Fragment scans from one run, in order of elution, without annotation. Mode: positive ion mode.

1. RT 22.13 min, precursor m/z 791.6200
184.0732 100; 185.0769 28; 186.0776 16; 124.9997 4

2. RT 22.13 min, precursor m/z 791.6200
184.0721 100; 185.0638 27; 186.0530 11; 762.1362 4

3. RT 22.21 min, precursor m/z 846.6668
788.7308 100; 787.7584 44; 661.7557 20; 816.4620 9; 837.3996 7; 184.2186 5; 817.4415 3; 663.6600 2

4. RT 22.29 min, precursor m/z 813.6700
184.1223 100; 185.1008 19; 794.7496 17; 795.7755 13; 186.0574 4

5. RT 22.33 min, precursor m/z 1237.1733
1189.2915 100; 1131.0959 83; 1221.0703 57; 1203.1510 44; 1188.6738 28; 1115.2175 26; 1101.1403 25; 1205.1968 23; 831.4667 14; 1114.3207 8; 1221.9242 7; 832.3152 6; 833.0504 6; 923.8528 5; 1129.1752 5; 1100.2633 4; 923.1614 3; 1189.9396 3; 1027.2369 3; 937.3575 3; 1026.1052 2; 1222.8298 2; 814.6783 2; 966.9500 2; 1201.5261 2

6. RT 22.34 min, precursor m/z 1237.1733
1188.2675 100; 1130.0270 83; 1202.2065 51; 1220.1506 50; 1114.2896 37; 1100.2328 31; 1187.5486 27; 1204.3339 21; 831.4730 17; 1203.4945 13; 830.6811 10; 1219.0820 8; 1099.3560 7; 832.3260 6; 1201.1560 6; 1221.0603 5; 923.1454 5; 844.4263 4; 1113.3591 3; 845.4376 3; 1128.5826 3; 1026.2037 3; 1012.0455 2; 1130.7395 2

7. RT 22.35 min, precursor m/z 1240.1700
1191.2830 100; 1133.2672 54; 1223.1947 51; 1205.3423 40; 1117.3284 25; 1103.2402 24; 1132.5160 19; 1207.4424 16; 1190.4052 16; 1204.7316 13; 1206.7571 11; 1131.2144 8; 1116.4866 8; 1102.2662 8; 1222.0148 6; 1029.1755 5; 807.8365 5; 808.7800 4; 1101.3909 4; 1115.3157 3; 832.2179 3; 833.0410 3; 1224.1505 3; 833.9173 2; 1134.0719 2

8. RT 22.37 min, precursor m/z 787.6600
184.0807 100; 185.0434 20; 769.7504 13; 768.7310 9; 186.0433 4

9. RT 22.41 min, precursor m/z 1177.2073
1129.2848 100; 1161.1449 40; 1041.3091 27; 1145.1718 26; 1055.2339 17; 1159.9722 11; 967.2426 10; 953.0926 9; 1128.2117 8; 1054.3595 7; 873.8088 4; 1143.1028 3; 1071.2855 3; 835.7975 3; 1046.0264 3; 1050.0801 3; 868.6434 3; 1014.8868 3; 829.9866 3; 587.3668 3; 562.6812 2; 569.3204 2; 1117.9357 2; 1129.9583 2; 1162.0752 2; 1036.4081 2; 794.9059 2; 1118.9625 2; 1030.0944 2; 283.2800 2; 417.3923 2

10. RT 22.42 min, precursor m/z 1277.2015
1187.2070 100; 836.7439 74; 1190.1904 63; 1248.3798 58; 1189.2710 56; 1101.3658 54; 806.3509 51; 983.9813 47; 1218.2109 46; 857.9601 44; 1075.6100 41; 1115.2299 41; 932.6194 37; 834.9665 37; 877.6943 37; 837.6265 36; 824.4899 35; 800.8487 35; 833.8743 31; 1174.1152 30; 811.8492 30; 861.3681 29; 631.4211 29; 1220.1206 27; 482.3791 26; 649.4449 23; 803.5220 23; 793.6992 23; 646.6704 21; 628.6766 21; 1136.9620 19; 1260.0468 19; 1203.5087 18; 1214.8362 18; 1192.8444 18; 809.2815 18

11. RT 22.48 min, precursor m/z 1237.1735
1189.1233 100; 1221.2208 70; 1203.0801 47; 1101.2396 42; 1115.1874 33; 1205.1498 30; 1220.4662 20; 1131.3154 12; 1027.1445 9; 1100.1552 7; 1114.2406 4; 1222.3700 4; 832.5436 4; 923.8429 4; 831.9222 4; 1130.3140 4; 1013.0961 3; 1202.0687 3; 1204.0868 3; 830.8872 3; 1189.8110 2; 1026.1533 2; 1117.2515 2; 1099.2236 2

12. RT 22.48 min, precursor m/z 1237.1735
1188.3005 100; 1220.0796 67; 1202.1230 42; 1100.1720 42; 1114.2045 29; 1204.3027 29; 1130.2209 14; 1203.5336 11; 1026.2119 9; 1187.1564 8; 831.2018 7; 1099.4274 6; 1113.1652 5; 1025.2526 5; 1012.1490 5; 1221.2063 4; 1205.3776 3; 832.3644 2; 1116.2219 2; 1148.9594 2

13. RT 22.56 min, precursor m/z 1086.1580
1069.2058 100; 1053.2028 87; 965.2142 11; 1067.9866 5

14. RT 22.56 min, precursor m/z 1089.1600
1056.1649 100; 1072.3074 97; 1071.5988 23; 968.2098 10; 967.4423 3; 1073.2545 2

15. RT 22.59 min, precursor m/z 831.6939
184.0861 100; 813.7938 10

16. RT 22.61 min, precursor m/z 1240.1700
1207.2018 100; 1191.3684 99; 1223.3201 54; 1117.4039 35; 1103.2205 32; 1222.2677 22; 1205.3622 18; 1190.6042 17; 824.7105 12; 1102.2363 12; 916.4645 10; 822.0411 9; 841.1127 9; 848.9376 8; 1180.0889 8; 622.8508 7; 1133.2769 7; 822.9623 6; 899.4522 5; 969.3625 5; 1101.6219 5; 678.7341 5; 1204.2087 5; 1116.5173 5; 830.0641 5; 1192.1016 5; 968.1979 5; 525.4464 5; 853.8928 4; 1108.8162 4; 880.8884 4; 954.1130 4; 831.8826 4; 1203.0398 4; 846.7925 4; 1077.0596 4

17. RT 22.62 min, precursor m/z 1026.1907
728.9222 100; 149.0448 83; 221.0842 58; 594.9367 54; 654.9038 32; 460.9507 32; 534.9697 29; 742.9745 29; 400.9843 24; 668.9556 19; 239.0945 19; 299.0616 18; 281.0507 18; 225.0426 16; 608.9880 14; 167.0548 12; 341.0175 11; 147.0656 11; 344.9767 11; 359.0290 11; 418.9940 10; 849.8537 8; 285.0098 7; 475.0030 6; 816.9999 6; 326.9659 6; 355.0699 5; 207.0319 5; 415.0330 3; 726.9243 3; 466.4124 3; 683.0167 3; 633.1612 3; 493.4807 2; 219.2595 2; 213.9975 2

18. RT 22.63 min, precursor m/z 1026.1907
993.2106 100; 1009.2410 20; 905.1807 19; 831.2039 2

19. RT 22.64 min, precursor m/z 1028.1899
995.1539 100; 1011.1189 20; 907.1833 15

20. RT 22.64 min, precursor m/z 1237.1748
1189.0488 100; 1205.1682 86; 1221.2288 42; 1101.0978 30; 1203.1337 24; 1204.2318 22; 1220.3613 22; 1115.1211 19; 1130.8052 15; 1202.0399 13; 930.6266 12; 818.7159 10; 1100.1522 10; 838.2883 9; 834.8848 9; 791.4969 8; 788.9955 7; 1175.8645 7; 1206.2891 7; 824.8794 7; 407.0942 7; 826.8542 7; 1208.9840 6; 1117.0449 6; 1151.0052 6; 761.7527 6; 825.7209 6; 1228.5692 6; 1115.8945 5; 893.8038 5; 815.1679 5; 813.9700 5; 1107.8627 5; 929.9875 5; 613.6310 4; 505.5186 4

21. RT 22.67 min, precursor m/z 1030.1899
997.1354 100; 1013.0950 22; 909.1756 14; 908.2180 3; 907.2447 2

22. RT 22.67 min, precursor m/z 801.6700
184.0816 100; 782.7209 20; 185.0641 17; 783.8395 9; 186.1435 3

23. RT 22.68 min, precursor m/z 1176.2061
1142.2968 100; 1128.3265 66; 1160.3895 51; 1040.2756 36; 1141.5997 27; 1144.3748 17; 1159.5023 14; 1054.2896 14; 1127.3594 13; 1039.4376 11; 966.1802 7; 952.1672 5; 1143.2450 4; 1053.4994 4; 1161.2787 3; 965.3298 3; 878.1927 3; 1070.3042 3; 1069.6650 2

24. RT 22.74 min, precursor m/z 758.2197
281.0510 100; 299.0617 86; 149.0450 78; 341.0181 67; 359.0284 65; 415.0367 56; 221.0846 53; 355.0701 46; 225.0430 36; 344.9765 22; 239.0949 19; 285.0095 17; 429.0891 14; 282.0515 14; 147.0657 13; 167.0555 12; 342.0183 12; 416.0371 12; 360.0287 12; 326.9658 11; 300.0623 11; 356.0710 8; 207.0324 7; 475.0036 7; 184.0734 7; 400.9847 6; 266.9991 6; 222.0847 5; 223.0637 4; 430.0902 3; 226.0431 3; 295.1031 3; 324.9864 3; 345.9769 3; 209.0119 3; 503.1088 3

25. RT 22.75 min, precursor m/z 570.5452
272.3069 100; 225.2317 52; 299.2684 46; 254.3171 25; 328.3553 21; 496.5395 11; 149.1378 6; 553.4592 6; 137.0853 6; 123.1348 5; 172.2158 4; 151.1131 4; 207.1985 4; 158.2057 3

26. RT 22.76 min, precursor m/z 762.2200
149.0448 100; 301.0583 82; 283.0477 78; 281.0509 66; 361.0258 65; 343.0150 64; 417.0343 63; 299.0615 62; 282.0514 51; 221.0844 51; 357.0680 46; 300.0617 45; 151.0415 38; 225.0432 36; 223.0804 35; 419.0329 35; 342.0175 34; 418.0338 33; 359.0291 32; 341.0173 32; 360.0283 30; 362.0259 29; 227.0398 27; 355.0695 26; 356.0694 25; 344.0157 25; 222.0850 25; 150.0437 23; 416.0347 21; 358.0670 20; 184.0731 20; 284.0485 19; 302.0595 19; 415.0359 19; 345.0093 19; 346.9730 18

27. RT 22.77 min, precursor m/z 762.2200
505.1224 100; 507.1127 96; 283.0497 77; 506.1401 69; 281.0698 56; 431.1025 53; 282.0474 43; 433.0819 37; 432.1541 31; 284.0383 25; 504.1767 25; 430.1756 23; 301.0607 17; 357.0848 17; 343.0445 16; 285.0426 16; 503.1473 16; 299.0102 15; 300.0822 15; 429.1281 12; 745.3380 10; 358.1399 10; 417.0378 9; 302.1487 8; 356.1026 8; 342.0399 7; 359.0666 7; 638.6295 7; 341.0904 6; 744.5517 6; 355.1671 5; 345.1129 5; 344.0234 5; 419.0203 5; 361.0443 5; 223.1651 4

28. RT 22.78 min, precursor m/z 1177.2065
1144.2125 100; 1130.2373 93; 1042.1350 65; 792.7177 49; 793.3774 30; 1146.2936 24; 1162.4099 24; 1143.5806 19; 763.4462 19; 884.5972 12; 1056.3323 12; 968.0843 12; 1129.1549 9; 967.3051 8; 1161.6829 8; 1072.3160 6; 954.1522 6; 1055.5835 6; 1040.7885 5; 820.2615 5; 1041.4468 5; 748.7172 4; 834.1344 4; 953.4196 4; 772.9645 3; 952.1935 3; 1145.2043 3; 805.8668 3; 796.8489 3; 591.8552 3; 936.0068 2; 837.8661 2; 893.2101 2; 880.2204 2; 1059.2928 2; 1118.8975 2

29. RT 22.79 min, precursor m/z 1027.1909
995.0980 100; 1011.3835 22; 907.2271 16; 1010.5064 5; 906.3013 3; 995.7623 3

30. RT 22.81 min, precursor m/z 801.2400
184.0597 100; 782.8063 14; 185.0881 12; 783.7872 4

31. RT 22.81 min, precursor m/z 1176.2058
1143.0819 100; 1041.2063 50; 1129.1873 45; 1161.1910 18; 1071.0801 12; 1128.2399 12; 1145.2339 11; 1040.2750 9; 967.1177 7; 1055.2036 6; 1144.0642 4; 804.9265 3; 833.0298 3; 993.6996 3; 1039.0753 2; 1129.9863 2; 952.8318 2

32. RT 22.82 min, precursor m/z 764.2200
149.0446 100; 283.0477 88; 301.0582 76; 151.0415 61; 639.5869 56; 284.0479 50; 361.0260 50; 419.0316 46; 343.0145 44; 363.0219 44; 345.0124 43; 223.0798 39; 300.0621 38; 302.0595 37; 285.0456 36; 303.0562 35; 299.0612 35; 227.0394 35; 344.0157 32; 281.0516 31; 362.0263 31; 221.0844 29; 357.0680 28; 418.0341 28; 359.0630 28; 282.0512 28; 417.0357 22; 150.0437 21; 225.0423 21; 358.0687 18; 360.0313 18; 421.0321 17; 226.0430 17; 222.0854 16; 184.0724 16; 342.0146 16

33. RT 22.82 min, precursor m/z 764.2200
507.1655 100; 283.0908 67; 509.2063 51; 639.6926 43; 433.1288 41; 508.1451 40; 284.0542 38; 285.0687 35; 506.1773 32; 505.1564 31; 432.1392 27; 281.0583 22; 282.0814 22; 431.1530 21; 434.1914 17; 435.2182 17; 301.1086 15; 640.6829 12; 747.1171 11; 359.1172 9; 302.1030 9; 300.0593 9; 286.0612 9; 345.0648 8; 303.0580 8; 358.0649 8; 343.0145 8; 357.1553 8; 344.1194 7; 418.0615 7; 584.5986 7; 299.0530 6; 504.2019 6; 430.1946 5; 419.1727 5; 287.1159 4

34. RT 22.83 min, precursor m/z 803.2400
184.0731 100; 185.0768 18; 186.0775 12; 759.5294 8; 164.0081 5; 760.5318 4; 661.5529 3; 120.9661 2

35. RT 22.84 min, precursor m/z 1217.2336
818.9459 100; 910.3674 26; 819.7262 13; 923.1434 5; 789.3248 5; 831.9767 5; 799.9256 4; 1188.7064 3; 805.9977 3; 616.6296 3; 911.2566 3; 598.8906 2; 961.7703 2

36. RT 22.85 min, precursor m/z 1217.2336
818.8133 100; 909.5449 42; 817.6921 36; 1187.1732 33; 799.8544 21; 1132.2791 16; 910.3290 16; 591.6229 10; 806.3268 9; 1011.4962 9; 913.7960 9; 876.3373 9; 831.7168 9; 572.7136 9; 830.1063 9; 986.0474 9; 1200.0394 8; 526.5466 8; 1157.0367 8; 830.8823 8; 1198.9979 7; 847.9547 7; 908.7413 7; 1158.8154 7; 727.1447 7; 811.6221 6; 832.8348 6; 708.6592 6; 598.8029 6; 864.8323 6; 1129.1932 6; 862.9169 6; 474.2320 5; 901.5379 5; 879.1945 5; 1028.0695 5

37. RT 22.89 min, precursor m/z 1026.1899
1009.1580 100; 993.1476 100; 905.1235 28; 831.0907 5; 1007.8422 5; 817.0890 2; 993.8329 2

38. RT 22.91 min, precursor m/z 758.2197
281.0507 100; 299.0613 88; 149.0448 71; 341.0175 70; 359.0280 67; 415.0362 63; 221.0842 52; 355.0696 50; 225.0427 35; 344.9760 21; 239.0947 21; 429.0885 20; 285.0092 15; 147.0655 13; 167.0552 12; 326.9654 11; 475.0012 7; 207.0323 6; 184.0732 6; 400.9843 6; 266.9990 5; 223.0633 5; 503.1070 4; 295.1028 4; 209.0113 3; 460.9496 3

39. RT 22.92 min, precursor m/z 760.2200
149.0446 100; 299.0615 71; 281.0506 65; 221.0844 50; 184.0729 46; 341.0166 45; 359.0278 39; 417.0348 39; 283.0478 39; 361.0252 38; 225.0427 37; 301.0581 33; 300.0623 33; 343.0159 31; 282.0511 31; 415.0357 28; 355.0696 26; 357.0666 24; 342.0178 22; 360.0273 22; 239.0946 19; 416.0350 18; 285.0087 14; 151.0414 14; 356.0688 14; 223.0801 13; 344.9743 12; 167.0546 12; 147.0657 11; 222.0853 11; 346.9718 10; 227.0399 9; 226.0410 8; 150.0434 8; 345.9752 8; 207.0322 7

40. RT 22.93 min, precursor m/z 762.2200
638.5837 100; 184.0730 32; 149.0446 21; 301.0581 18; 283.0481 13; 417.0349 12; 146.9816 12; 343.0140 12; 281.0507 11; 361.0255 11; 299.0615 11; 221.0842 11; 300.0623 8; 282.0506 8; 357.0656 7; 418.0334 7; 225.0435 6; 342.0175 6; 151.0410 6; 419.0320 6; 222.0844 5; 416.0361 5; 223.0808 5; 345.0138 5; 150.0437 5; 341.0146 5; 431.0871 4; 356.0726 4; 302.0589 4; 360.0285 4; 359.0328 4; 344.0165 4; 227.0402 4; 363.0268 3; 147.0638 3; 359.0638 3

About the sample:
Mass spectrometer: LTQ Velos ETD
Method: LC-MS/MS lipidomics, positive mode
Run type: pooled QC
Dataset: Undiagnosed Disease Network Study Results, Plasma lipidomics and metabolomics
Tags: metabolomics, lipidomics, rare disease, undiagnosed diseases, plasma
